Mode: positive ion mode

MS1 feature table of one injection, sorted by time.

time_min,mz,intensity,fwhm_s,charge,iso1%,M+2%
6.43,177.051,3.3e1,5,-,-,-
6.43,158.002,3.0e1,3,-,-,-
6.44,111.986,2.0e1,3,-,-,-
6.45,729.158,4.2e1,6,-,-,-
6.46,130.013,2.0e1,9,-,-,-
6.47,419.080,6.0e1,5,-,-,-
6.48,730.160,1.7e1,4,1,59,-
6.50,128.954,5.2e1,24,-,-,-
6.52,139.994,1.3e1,7,-,-,-
6.53,182.976,1.4e1,3,-,-,-
6.54,597.239,1.4e1,5,-,-,-
6.55,154.997,1.5e1,5,-,-,-
6.55,789.237,1.4e1,4,-,-,-
6.55,100.513,1.2e1,6,-,-,-
6.56,186.956,4.3e1,18,-,-,-
6.56,805.284,2.5e1,4,-,-,-
6.57,141.961,3.8e1,10,-,-,-
6.57,699.137,1.4e1,3,-,-,-
6.57,115.972,1.4e1,4,-,-,-
6.58,169.973,1.4e1,7,-,-,-
6.58,509.107,1.2e1,6,-,-,-
6.59,169.977,1.9e1,4,-,-,-
6.62,800.230,2.3e1,6,-,-,-
6.62,154.989,1.9e1,4,-,-,-
6.62,102.019,1.8e1,5,-,-,-
6.63,567.274,2.6e1,5,-,-,-
6.63,271.199,1.9e1,4,-,-,-
6.64,549.267,5.3e1,5,1,29,-
6.64,130.008,1.5e1,6,-,-,-
6.66,128.955,5.0e1,10,-,-,-
6.69,158.001,3.5e1,4,-,-,-
6.69,112.019,2.9e1,12,-,-,-
6.69,100.513,1.5e1,11,-,-,-
6.70,159.966,1.5e1,23,-,-,-
6.71,141.963,3.8e1,11,-,-,-
6.71,158.006,3.5e1,14,-,-,-
6.71,111.523,1.4e1,10,-,-,-
6.73,114.975,1.2e1,3,-,-,-
6.75,102.017,1.6e1,7,-,-,-
6.75,821.156,1.4e1,4,-,-,-
